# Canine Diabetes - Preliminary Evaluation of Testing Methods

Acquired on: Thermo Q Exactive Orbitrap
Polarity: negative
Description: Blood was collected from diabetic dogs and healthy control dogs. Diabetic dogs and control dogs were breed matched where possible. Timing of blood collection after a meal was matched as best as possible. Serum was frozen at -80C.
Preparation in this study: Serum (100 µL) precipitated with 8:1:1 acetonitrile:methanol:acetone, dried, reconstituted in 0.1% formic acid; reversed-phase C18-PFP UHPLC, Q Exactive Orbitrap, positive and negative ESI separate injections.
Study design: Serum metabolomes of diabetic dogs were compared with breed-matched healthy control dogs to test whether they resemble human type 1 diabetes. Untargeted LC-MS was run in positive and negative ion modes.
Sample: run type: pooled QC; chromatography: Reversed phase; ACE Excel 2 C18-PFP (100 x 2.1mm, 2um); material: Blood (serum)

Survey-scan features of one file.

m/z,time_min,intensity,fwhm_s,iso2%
118.0160,0.05,8.3e6,1,-
117.0208,0.05,1.7e6,1,-
112.0153,0.05,1.2e6,1,-
116.0256,0.05,1.2e6,1,-
108.0315,0.05,1.1e6,2,-
135.0426,0.05,8.7e5,1,-
111.0313,0.05,7.0e5,1,-
120.0317,0.05,6.2e5,1,-
120.0205,0.05,3.7e5,1,-
163.9083,0.05,1.2e6,1,-
93.0203,0.05,9.4e5,1,-
165.9060,0.05,8.9e5,1,-
107.0362,0.05,8.6e5,1,-
119.0364,0.05,4.8e5,1,-
125.9000,0.05,3.5e5,1,-
145.0520,0.05,3.4e5,1,-
112.9856,0.06,1.3e7,1,1
106.0410,0.06,2.7e6,1,-
828.5764,0.06,8.8e5,1,-
802.5608,0.06,8.2e5,1,23
163.8976,0.06,6.8e5,1,-
134.8947,0.06,6.1e5,1,-
109.0407,0.06,6.0e5,1,-
174.8872,0.06,5.5e5,1,-
123.9021,0.06,5.3e5,1,-
830.5900,0.06,5.0e5,1,-
82.9537,0.06,4.9e5,1,-
165.0411,0.06,3.8e5,1,-
854.5919,0.06,3.8e5,1,-
110.0360,0.06,3.0e5,2,-
116.9286,0.06,1.2e7,1,-
144.9235,0.06,2.4e6,1,-
100.9334,0.06,2.0e6,1,-
173.9262,0.06,1.6e6,1,-
117.9287,0.06,1.4e6,1,-
129.9364,0.06,1.3e6,1,-
248.9605,0.06,1.3e6,1,-
184.9159,0.06,7.8e5,1,-
114.9340,0.06,5.9e5,1,-
316.9478,0.06,5.5e5,1,-
115.9208,0.06,5.4e5,1,-
146.9234,0.06,4.1e5,1,-
118.9270,0.06,2.7e5,1,-
190.9284,0.07,3.4e6,2,16
146.9387,0.07,2.0e6,2,-
180.9731,0.07,1.6e6,1,-
132.8680,0.07,1.0e6,1,-
134.8655,0.07,9.9e5,1,-
258.9157,0.07,7.1e5,1,-
242.9434,0.07,6.6e5,1,-
326.9033,0.07,4.9e5,1,-
178.9777,0.07,3.8e5,1,-
136.8629,0.07,3.5e5,1,-
394.8907,0.07,3.2e5,1,-
83.0246,0.07,1.9e6,2,-
187.9288,0.07,1.0e6,1,-
122.0362,0.07,6.7e5,1,-
143.9390,0.07,5.2e5,1,-
125.0357,0.07,4.2e5,1,-
136.0517,0.07,3.6e5,2,-
107.0250,0.07,3.5e5,1,-
92.0251,0.07,3.5e5,1,-
111.0200,0.07,3.2e5,1,-
108.0203,0.07,3.1e5,1,-
152.0465,0.07,2.8e5,1,-
130.0146,0.07,4.2e5,5,-
84.0087,0.07,3.1e5,1,-
88.0037,0.08,1.5e6,3,-
103.0034,0.08,2.9e5,8,-
232.9026,0.08,4.6e5,29,8
160.8420,0.10,7.5e5,8,-
162.8391,0.10,7.0e5,9,-
92.0250,0.13,4.8e5,4,-
72.9925,0.15,4.8e5,30,-
100.0037,0.17,1.1e6,29,-
96.9693,0.29,3.9e5,34,-
118.9986,0.36,5.4e5,33,-
88.9876,0.45,4.4e7,33,-
116.9829,0.48,4.1e6,33,-
90.9920,0.48,3.6e5,33,-
156.9753,0.48,7.2e5,35,-
200.9651,0.48,2.4e6,30,-
110.9699,0.50,1.2e6,30,-
298.9166,0.54,2.6e5,21,-
197.8079,0.55,1.1e6,2,48
195.8108,0.55,9.8e5,2,-
148.9671,0.55,4.8e5,2,-
205.8396,0.55,3.3e5,3,-
314.9187,0.55,3.2e5,2,-
176.9620,0.56,2.3e6,2,-
204.9567,0.56,6.5e5,2,-
230.9362,0.56,3.5e5,2,-
178.9777,0.56,8.6e6,3,2
202.9413,0.56,6.6e6,2,2
206.9725,0.56,2.7e6,2,2
150.9828,0.56,1.7e6,2,-
160.8420,0.56,8.9e5,3,97
256.9550,0.56,5.7e5,3,-
168.9489,0.56,3.4e5,2,-
207.8366,0.56,3.2e5,2,-
164.8360,0.56,2.8e5,3,-
238.9568,0.56,2.8e5,2,-
228.9598,0.56,6.6e5,4,-
170.8333,0.58,1.1e6,4,75
168.8362,0.58,7.1e5,4,-
272.8987,0.59,1.9e6,3,2
172.9404,0.59,6.9e5,3,-
404.8681,0.59,5.5e5,3,-
316.8884,0.59,4.7e5,3,-
158.9785,0.59,1.0e6,3,14
146.9612,0.59,9.5e5,3,-
180.9734,0.59,9.1e5,3,-
304.9139,0.59,6.3e5,2,-
164.9272,0.59,5.2e5,3,-
290.9481,0.59,3.4e5,3,-
271.8993,0.59,3.1e5,3,-
402.8556,0.59,3.0e5,2,-
216.9299,0.59,2.9e5,3,-
302.8983,0.59,2.6e5,2,-
174.9560,0.59,6.1e6,3,1
218.9458,0.59,1.4e6,3,-
262.9356,0.59,1.1e6,3,-
152.9785,0.59,7.6e5,3,-
156.9629,0.59,3.9e5,3,17
360.8784,0.59,2.6e5,3,-
306.9254,0.60,2.2e6,3,-
134.8654,0.60,1.6e6,3,-
132.8679,0.60,1.5e6,3,-
136.8629,0.60,5.1e5,3,-
188.9128,0.60,4.9e5,33,4
242.9431,0.60,3.7e5,4,-
150.9628,0.60,3.1e5,3,-
178.9578,0.60,2.8e5,3,-
220.9393,0.62,1.2e6,33,-
161.0931,0.62,6.7e5,1,-
160.8420,0.62,5.5e5,1,-
162.8391,0.62,5.0e5,1,-
226.9697,0.62,5.2e5,1,-
296.9688,0.63,5.9e5,2,-
141.0018,0.63,2.0e6,5,-
162.9836,0.63,4.3e5,5,-
212.9868,0.63,3.6e5,2,-
86.9826,0.63,3.4e5,5,-
258.9869,0.63,3.1e5,4,-
208.9892,0.63,2.7e5,5,-
214.9973,0.64,9.7e5,4,-
398.9808,0.64,4.1e5,4,-
302.9771,0.64,3.8e5,5,-
146.0091,0.64,3.3e5,4,-
230.9711,0.64,2.7e5,4,-
267.0110,0.64,1.8e6,4,-
266.0102,0.64,4.8e5,3,-
282.9848,0.64,4.1e5,3,-
198.0227,0.64,3.8e5,4,-
319.0238,0.64,3.3e5,4,-
457.0159,0.65,4.5e5,2,-
509.0290,0.65,4.5e5,2,-
561.0428,0.65,3.5e5,2,-
405.0034,0.65,3.3e5,2,-
217.0129,0.65,5.7e6,3,2
269.0266,0.65,5.3e6,3,3
164.9992,0.65,2.6e6,3,-
337.0142,0.65,1.4e6,3,11
389.0286,0.65,1.2e6,2,4
493.0555,0.65,9.9e5,2,5
232.9867,0.65,9.7e5,3,-
216.0119,0.65,9.3e5,3,-
424.0672,0.65,9.1e5,2,-
440.0410,0.65,5.3e5,2,-
492.0544,0.65,4.9e5,2,-
528.0941,0.65,4.6e5,2,-
388.0280,0.65,4.3e5,2,-
544.0677,0.65,3.6e5,2,-
352.9880,0.65,3.3e5,2,-
336.0135,0.65,3.3e5,2,-
596.0809,0.65,3.0e5,2,-
649.0957,0.65,2.7e5,2,-
613.0557,0.65,2.6e5,2,-
97.0115,0.66,1.8e7,3,1
201.0392,0.66,1.3e7,3,2
321.0402,0.66,4.0e6,2,3
373.0540,0.66,2.3e6,2,3
425.0680,0.66,1.9e6,2,4
148.0247,0.66,1.8e6,3,-
96.0107,0.66,1.5e6,3,-
285.0004,0.66,1.5e6,2,-
268.0259,0.66,1.3e6,3,-
320.0395,0.66,1.2e6,2,-
441.0418,0.66,1.2e6,2,5
529.0952,0.66,7.1e5,2,5
476.0806,0.66,7.0e5,2,-
545.0690,0.66,6.8e5,2,6
597.0825,0.66,3.9e5,2,-
581.1086,0.66,3.8e5,2,-
303.0652,0.66,2.9e5,2,-
199.0370,0.66,2.8e5,3,-
149.0255,0.66,1.1e7,3,1
253.0529,0.66,8.8e6,3,2
305.0666,0.66,5.0e6,3,3
200.0384,0.66,3.0e6,3,-
252.0520,0.66,2.9e6,3,-
357.0803,0.66,2.2e6,2,3
304.0658,0.66,2.0e6,3,-
477.0816,0.66,1.3e6,2,-
356.0796,0.66,1.1e6,2,-
372.0532,0.66,9.8e5,2,-
461.1080,0.66,9.1e5,2,5
460.1072,0.66,5.7e5,2,-
513.1215,0.66,3.6e5,2,-
409.0940,0.66,1.4e6,2,-
408.0933,0.66,8.0e5,2,-
303.0507,0.66,4.3e5,3,-
580.1074,0.66,2.7e5,2,-
251.0373,0.67,3.7e6,4,-
250.0364,0.67,1.2e6,4,-
147.0099,0.68,1.9e6,4,-
199.0236,0.68,1.5e6,4,-
383.0069,0.68,4.0e5,4,-
287.0033,0.68,6.3e5,4,-
243.0134,0.68,4.5e5,4,-
376.9983,0.68,3.2e5,4,-
193.0153,0.68,3.1e5,4,-
237.0053,0.68,2.8e5,4,-
295.0261,0.68,2.7e5,4,-
190.9998,0.68,7.6e5,4,-
172.0264,0.68,3.4e5,2,-
206.0757,0.68,3.2e5,2,-
280.9950,0.69,1.4e6,2,-
245.0246,0.69,3.1e5,2,-
220.0915,0.69,3.1e5,2,-
231.0991,0.69,7.6e6,2,2
184.9915,0.69,6.5e6,2,2
94.9958,0.69,1.1e6,2,-
154.0622,0.69,1.1e6,2,-
156.0490,0.69,7.7e5,1,-
230.0929,0.69,6.8e5,2,-
168.0778,0.69,5.6e5,2,-
97.0044,0.69,5.4e5,2,-
227.0683,0.69,5.1e5,2,-
183.9906,0.69,4.8e5,2,-
225.1176,0.69,4.1e5,2,-
212.9868,0.69,4.1e5,2,-
104.0351,0.69,1.1e6,1,-
120.0125,0.69,7.2e5,2,-
221.0704,0.70,3.1e6,3,33
220.9395,0.70,2.4e6,3,-
173.1043,0.70,1.1e6,2,-
221.0602,0.70,1.1e6,2,-
239.0167,0.70,8.0e5,2,-
176.0210,0.70,5.4e5,1,-
172.9579,0.70,4.7e5,2,-
174.9560,0.70,8.9e5,2,10
298.9167,0.70,6.5e5,2,7
220.0109,0.70,5.9e5,1,-
228.0341,0.70,3.2e5,1,-
220.0642,0.70,2.7e5,3,-
138.0384,0.70,2.7e5,1,-
124.0074,0.71,8.4e6,2,4
225.0992,0.71,2.3e6,3,-
208.9344,0.71,3.2e5,2,-
235.9846,0.71,3.3e5,2,-
214.0027,0.71,2.9e5,2,-
191.0197,0.71,2.4e7,2,1
132.0302,0.71,6.0e6,2,1
197.0397,0.71,1.9e6,1,-
111.0087,0.71,7.4e5,1,-
202.9413,0.71,6.7e5,2,-
260.9830,0.71,6.1e5,2,-
315.0946,0.71,3.4e5,2,-
130.9729,0.71,3.1e5,1,-
257.8189,0.71,2.7e5,1,-
255.8219,0.71,2.6e5,1,-
232.9881,0.72,3.3e6,2,2
310.9656,0.72,1.5e6,2,-
339.9921,0.72,5.0e5,1,6
348.0150,0.72,5.0e5,1,-
304.9729,0.72,3.9e6,2,3
326.9549,0.72,6.9e5,2,-
346.9421,0.72,3.2e5,1,39
214.9778,0.72,2.8e5,2,-
250.9543,0.73,6.7e6,2,31
118.0510,0.73,5.8e5,3,-
256.9744,0.73,5.1e5,2,-
286.9310,0.73,4.9e5,2,64
294.9932,0.73,3.5e5,1,-
232.9748,0.73,8.4e5,2,-
160.8421,0.73,4.2e6,4,97
164.8360,0.73,1.3e6,4,-
217.0158,0.73,7.2e5,1,-
158.8467,0.74,2.8e5,4,-
166.0276,0.74,2.6e5,2,36
80.9744,0.74,7.6e6,3,44
156.8955,0.74,7.0e5,4,-
197.8079,0.74,2.0e7,4,50
154.8985,0.74,1.1e6,4,-
195.8110,0.75,1.6e7,4,-
201.8019,0.75,2.3e6,3,8
193.8155,0.75,9.6e5,4,-
140.9939,0.75,3.8e5,2,-
196.8113,0.75,3.5e5,4,-
245.0122,0.75,3.2e5,2,-
202.9981,0.75,4.6e6,2,-
202.0018,0.75,3.4e6,2,-
239.1148,0.75,2.7e6,2,1
201.0055,0.75,8.9e5,2,-
247.0049,0.75,8.0e5,2,-
246.0086,0.75,7.3e5,2,-
177.0019,0.75,1.8e6,3,-
92.9276,0.75,9.7e5,4,-
114.9844,0.75,6.9e5,3,-
94.9247,0.75,6.9e5,4,-
146.0459,0.76,4.2e6,2,1
176.0055,0.76,9.1e5,3,-
204.0047,0.76,2.7e5,2,-
132.9950,0.77,1.9e6,4,1
204.9795,0.77,1.8e6,4,2
210.0649,0.77,7.9e5,2,35
203.9831,0.77,5.0e5,4,-
131.9987,0.77,4.7e5,4,-
174.0883,0.77,3.4e6,2,-
131.0826,0.77,4.7e5,2,-
146.9466,0.78,6.0e5,5,-
178.8841,0.78,3.3e5,3,-
164.9272,0.78,5.0e5,7,30
102.9566,0.79,3.0e5,4,-
232.9026,0.88,3.2e5,64,-
188.9128,0.88,2.9e5,64,-
146.9385,0.88,2.8e5,63,-
160.0615,0.90,2.6e6,2,1
133.0810,0.90,1.2e6,2,-
178.9834,0.90,4.0e5,5,-
91.0587,0.90,3.5e5,2,-
190.9284,0.94,3.9e5,63,-
267.0476,1.02,2.7e6,2,8
220.9393,1.02,1.5e6,63,-
357.0428,1.03,4.2e5,2,11
134.0281,1.03,3.3e5,3,3
289.0296,1.03,3.5e5,2,-
133.0142,1.06,5.5e5,3,-
89.0237,1.22,2.3e6,2,1
157.0117,1.22,3.5e5,2,-
112.9855,1.25,1.1e7,4,1
174.9559,1.25,1.8e6,64,-
100.0037,1.27,1.0e6,66,-
72.9925,1.27,4.4e5,66,-
96.9693,1.27,4.3e5,70,-
88.0037,1.29,2.8e5,65,-
148.0438,1.39,5.7e5,3,4
146.9611,1.41,3.1e5,63,-
200.9651,1.56,2.8e6,66,-
218.9457,1.56,5.3e5,63,-
262.9355,1.56,4.7e5,64,-
156.9753,1.56,7.7e5,64,-
306.9254,1.61,1.1e6,65,-
228.9599,1.61,3.4e5,65,-
172.9404,1.61,2.6e5,64,-
110.9699,1.62,1.3e6,65,-
116.9829,1.70,5.5e6,67,-
312.9424,1.79,2.9e5,64,-
128.0353,1.79,3.1e5,3,-
302.9967,1.85,2.2e6,2,3
274.9718,1.85,5.2e5,2,-
408.9567,1.85,4.1e5,2,-
259.0069,1.85,6.4e5,2,-
213.0012,1.86,4.8e5,2,-
426.9627,1.87,5.0e5,5,-
427.0100,1.88,4.4e5,7,-
405.0282,1.89,1.1e7,5,-
391.0324,1.89,3.0e6,4,-
436.9661,1.89,7.3e5,5,-
100.9877,1.89,2.8e5,4,-
191.0196,1.89,8.1e8,4,2
613.0199,1.89,2.0e6,5,-
619.0387,1.89,1.2e6,5,-
179.0292,1.89,5.9e5,4,-
207.0141,1.89,5.6e5,3,-
628.9920,1.89,3.0e5,4,-
197.0394,1.89,6.6e7,4,2
111.0086,1.89,2.1e7,4,1
173.0091,1.89,7.0e6,4,-
87.0079,1.89,4.8e6,4,-
129.0193,1.89,2.4e6,4,-
116.0255,1.89,1.8e6,4,-
234.9840,1.89,8.7e5,6,-
390.0362,1.89,7.7e5,4,-
397.0519,1.89,4.7e5,3,-
288.9873,1.89,3.3e5,5,-
85.0288,1.90,1.9e6,4,-
411.0485,1.90,1.8e6,5,-
196.0358,1.90,1.7e6,4,-
118.9985,1.90,1.2e6,42,-
147.0302,1.90,5.9e5,5,-
407.0034,1.90,4.7e5,5,-
407.0334,1.90,4.5e5,5,-
90.0180,1.90,3.5e5,2,-
174.0115,1.90,4.9e5,4,-
614.0236,1.90,4.8e5,5,-
154.9984,1.90,3.5e5,4,-
635.0048,1.90,3.2e5,5,-
130.9984,1.91,3.0e5,4,-
